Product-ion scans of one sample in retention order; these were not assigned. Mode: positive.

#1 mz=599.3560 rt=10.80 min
m/z | Abundance
519.084 | 0.440
479.263 | 0.520
456.302 | 0.440
410.406 | 0.500
385.181 | 0.880
335.288 | 1.000
313.271 | 0.400
311.161 | 0.760
307.250 | 0.400
304.919 | 0.440
297.952 | 0.460
285.102 | 0.440
237.162 | 0.400
229.054 | 0.580

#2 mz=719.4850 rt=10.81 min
m/z | Abundance
707.157 | 0.774
679.391 | 0.903
678.012 | 0.613
638.925 | 0.839
615.102 | 0.645
602.832 | 0.645
591.265 | 0.613
543.237 | 0.774
534.226 | 1.000
389.307 | 0.677
380.297 | 0.742
314.948 | 1.000
276.096 | 0.774
177.989 | 0.774

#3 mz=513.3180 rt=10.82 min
m/z | Abundance
483.298 | 0.540
446.199 | 0.540
434.413 | 0.429
413.328 | 0.397
387.202 | 1.000
370.311 | 0.587
362.345 | 0.460
256.148 | 0.333
252.169 | 0.603
224.094 | 0.333
159.124 | 0.349
133.091 | 0.666
117.053 | 0.412
81.074 | 0.333

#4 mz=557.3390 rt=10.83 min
m/z | Abundance
539.510 | 0.824
516.440 | 0.647
485.436 | 0.882
442.299 | 1.000
429.836 | 0.824
416.254 | 0.882
387.007 | 0.647
386.175 | 0.765
367.313 | 0.794
346.316 | 0.676
317.164 | 0.676
227.196 | 0.676
176.128 | 0.706
133.084 | 0.706

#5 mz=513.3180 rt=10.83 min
m/z | Abundance
473.347 | 0.333
439.271 | 0.292
426.130 | 0.306
382.277 | 0.278
360.225 | 0.292
340.984 | 1.000
313.119 | 0.278
296.139 | 0.375
269.268 | 0.694
261.952 | 0.292
207.118 | 0.319
183.172 | 0.375
133.082 | 0.306
80.056 | 0.361

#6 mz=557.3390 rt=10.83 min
m/z | Abundance
516.306 | 1.000
495.291 | 0.714
426.279 | 0.800
415.190 | 0.686
401.155 | 0.714
388.986 | 0.686
385.180 | 0.743
373.259 | 0.886
368.825 | 0.714
255.118 | 0.915
239.122 | 0.772
108.038 | 0.857
89.059 | 0.972
80.956 | 0.800

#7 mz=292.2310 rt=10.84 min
m/z | Abundance
277.195 | 0.584
277.121 | 0.750
251.046 | 1.000
235.141 | 0.400
219.176 | 0.400
193.014 | 0.417
173.114 | 0.550
157.079 | 0.550
138.953 | 0.400
137.103 | 0.533
91.055 | 0.500
85.031 | 0.617
83.089 | 0.417
74.063 | 0.417

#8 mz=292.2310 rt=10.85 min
m/z | Abundance
251.044 | 0.710
249.145 | 0.677
224.154 | 1.000
219.030 | 0.677
201.044 | 0.742
175.014 | 0.677
169.912 | 0.645
168.906 | 0.645
165.164 | 0.645
165.157 | 0.677
164.110 | 0.645
133.100 | 0.968
95.082 | 0.659
95.053 | 0.677

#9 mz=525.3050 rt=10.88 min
m/z | Abundance
510.229 | 0.446
507.173 | 0.166
497.816 | 0.286
489.322 | 0.143
463.330 | 0.149
398.293 | 0.160
385.177 | 1.000
381.244 | 0.132
357.103 | 0.194
302.121 | 0.183
252.947 | 0.154
233.091 | 0.126
133.080 | 0.120
111.043 | 0.132

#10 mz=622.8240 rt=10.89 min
m/z | Abundance
578.200 | 0.625
577.453 | 0.775
577.362 | 0.625
574.389 | 0.825
561.372 | 1.000
537.021 | 0.725
519.241 | 0.800
495.174 | 0.625
463.426 | 0.650
411.042 | 0.925
385.197 | 0.925
299.726 | 0.650
140.081 | 0.800
133.084 | 0.800

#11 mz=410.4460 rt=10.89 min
m/z | Abundance
371.151 | 0.176
369.261 | 0.269
369.224 | 1.000
355.154 | 0.176
312.203 | 0.370
283.884 | 0.185
281.078 | 0.176
259.096 | 0.185
194.151 | 0.210
188.084 | 0.235
160.981 | 0.202
153.093 | 0.277
152.120 | 0.286
107.008 | 0.176

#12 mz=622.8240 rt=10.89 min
m/z | Abundance
605.408 | 0.549
605.329 | 0.549
576.470 | 0.465
541.220 | 0.394
523.300 | 0.352
453.092 | 0.475
405.210 | 0.310
402.021 | 0.563
311.257 | 0.422
301.076 | 1.000
251.167 | 0.662
170.969 | 0.338
170.091 | 0.352
131.062 | 0.310

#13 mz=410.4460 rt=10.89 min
m/z | Abundance
393.331 | 0.838
371.155 | 0.582
369.226 | 0.512
369.162 | 1.000
347.253 | 0.628
301.179 | 0.419
251.156 | 0.582
249.148 | 0.419
242.284 | 0.442
226.249 | 0.721
172.987 | 0.442
161.136 | 0.512
142.079 | 0.465
123.122 | 0.512

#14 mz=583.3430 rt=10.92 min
m/z | Abundance
481.320 | 0.359
450.195 | 0.472
421.212 | 0.377
395.203 | 0.736
385.181 | 0.793
380.221 | 0.377
355.823 | 0.660
350.153 | 1.000
342.679 | 0.359
311.292 | 0.377
263.131 | 0.359
257.224 | 0.377
235.130 | 0.510
115.076 | 0.830

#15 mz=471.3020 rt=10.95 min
m/z | Abundance
431.258 | 0.712
409.135 | 0.373
385.168 | 0.813
362.832 | 0.373
298.212 | 0.390
269.044 | 0.458
245.154 | 0.424
228.042 | 0.865
211.137 | 1.000
187.048 | 0.661
175.116 | 0.390
170.998 | 0.492
138.057 | 0.356
109.063 | 0.373

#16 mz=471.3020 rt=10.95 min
m/z | Abundance
434.164 | 0.408
430.284 | 0.520
390.186 | 0.245
348.151 | 0.204
337.104 | 0.235
303.132 | 0.204
288.135 | 0.296
233.168 | 0.337
218.879 | 0.296
210.100 | 1.000
197.122 | 0.204
192.062 | 0.337
173.133 | 0.306
153.055 | 0.214

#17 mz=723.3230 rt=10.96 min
m/z | Abundance
723.334 | 1.000
705.952 | 0.060
685.351 | 0.060
683.482 | 0.063
678.185 | 0.076
661.757 | 0.068
642.295 | 0.076
639.306 | 0.063
635.098 | 0.068
579.284 | 0.055
451.230 | 0.071
302.159 | 0.055
173.093 | 0.079
117.095 | 0.093

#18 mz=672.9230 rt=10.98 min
m/z | Abundance
672.930 | 1.000
645.366 | 0.057
633.677 | 0.041
613.245 | 0.038
591.203 | 0.084
503.101 | 0.062
361.089 | 0.036
283.273 | 0.043
264.934 | 0.036
242.259 | 0.046
210.158 | 0.045
133.089 | 0.060
132.075 | 0.038
117.103 | 0.057

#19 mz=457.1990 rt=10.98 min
m/z | Abundance
457.198 | 0.521
421.308 | 0.937
417.322 | 0.708
417.237 | 0.917
416.093 | 0.646
374.264 | 0.542
359.158 | 0.812
312.329 | 0.438
247.130 | 1.000
236.902 | 0.521
178.124 | 0.542
155.026 | 0.917
121.066 | 0.521
105.145 | 0.646

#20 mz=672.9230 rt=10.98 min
m/z | Abundance
672.929 | 1.000
655.268 | 0.036
655.009 | 0.022
590.965 | 0.033
589.163 | 0.025
550.054 | 0.028
440.294 | 0.024
401.157 | 0.052
364.253 | 0.026
276.934 | 0.049
269.103 | 0.027
180.069 | 0.038
121.098 | 0.024
81.071 | 0.025

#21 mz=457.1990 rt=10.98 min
m/z | Abundance
441.362 | 0.560
416.287 | 0.440
416.242 | 0.420
369.263 | 0.560
307.254 | 0.480
291.140 | 0.400
275.131 | 0.500
249.059 | 0.500
248.125 | 0.700
243.215 | 1.000
236.097 | 0.620
134.072 | 0.420
133.045 | 0.560
90.983 | 0.560

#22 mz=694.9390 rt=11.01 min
m/z | Abundance
694.946 | 1.000
675.793 | 0.063
675.311 | 0.059
657.530 | 0.059
655.303 | 0.119
655.089 | 0.095
550.458 | 0.056
491.285 | 0.059
475.176 | 0.061
438.326 | 0.063
427.313 | 0.076
407.061 | 0.054
385.172 | 0.085
210.148 | 0.065

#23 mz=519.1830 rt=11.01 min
m/z | Abundance
478.314 | 0.216
465.155 | 0.065
438.173 | 0.104
438.156 | 0.370
397.136 | 1.000
395.123 | 0.190
355.078 | 0.091
325.047 | 0.077
311.022 | 0.093
281.282 | 0.070
156.949 | 0.065
124.122 | 0.107
112.111 | 0.063
101.055 | 0.074

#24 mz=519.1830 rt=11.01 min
m/z | Abundance
519.176 | 0.119
510.791 | 0.108
438.173 | 0.108
437.137 | 0.108
397.132 | 1.000
395.113 | 0.091
383.204 | 0.106
317.167 | 0.072
273.121 | 0.080
246.097 | 0.138
233.054 | 0.066
216.032 | 0.068
209.128 | 0.106
140.003 | 0.061

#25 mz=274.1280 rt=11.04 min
m/z | Abundance
259.141 | 1.000
257.110 | 0.267
256.260 | 0.190
246.117 | 0.198
245.127 | 0.388
245.103 | 0.172
244.098 | 0.190
234.113 | 0.190
140.995 | 0.172
133.096 | 0.336
132.078 | 0.164
107.073 | 0.172
96.938 | 0.198
92.054 | 0.164

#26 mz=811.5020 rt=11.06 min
m/z | Abundance
771.180 | 0.513
753.402 | 0.539
750.377 | 0.487
739.172 | 0.692
710.168 | 0.539
692.075 | 0.513
687.319 | 1.000
606.874 | 0.897
533.294 | 0.590
516.341 | 0.487
395.196 | 0.487
379.066 | 0.539
212.155 | 0.513
143.074 | 0.513

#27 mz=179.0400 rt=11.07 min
m/z | Abundance
161.061 | 0.085
133.070 | 0.393
133.060 | 0.201
132.056 | 0.062
119.046 | 0.098
118.053 | 0.336
118.045 | 1.000
105.068 | 0.103
103.051 | 0.144
97.883 | 0.069
96.938 | 0.123
90.048 | 0.366
79.061 | 0.093
79.055 | 0.154

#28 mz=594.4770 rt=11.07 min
m/z | Abundance
577.383 | 0.781
576.407 | 0.375
572.804 | 1.000
536.200 | 0.344
521.086 | 0.562
439.309 | 0.328
385.244 | 0.328
370.224 | 0.344
367.210 | 0.328
312.171 | 0.312
291.226 | 0.375
260.958 | 0.312
223.055 | 0.328
159.118 | 0.312

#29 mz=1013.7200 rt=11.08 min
m/z | Abundance
970.586 | 0.871
955.414 | 0.613
934.759 | 0.613
909.416 | 0.613
904.272 | 0.613
891.526 | 0.645
886.541 | 0.839
843.995 | 0.613
833.326 | 1.000
612.314 | 0.677
595.358 | 0.677
589.868 | 0.613
478.860 | 0.807
290.164 | 0.807

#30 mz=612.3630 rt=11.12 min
m/z | Abundance
589.191 | 0.578
586.733 | 1.000
555.088 | 0.556
546.974 | 0.489
532.231 | 0.533
527.027 | 0.533
501.222 | 0.556
470.083 | 0.533
426.165 | 0.556
411.255 | 0.644
280.249 | 0.467
230.115 | 0.489
131.076 | 0.511
91.060 | 0.511

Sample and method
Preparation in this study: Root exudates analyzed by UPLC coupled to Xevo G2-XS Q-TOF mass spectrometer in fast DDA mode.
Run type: pooled QC
Study: CoverCrop RootExudates LCMS/MS DDA
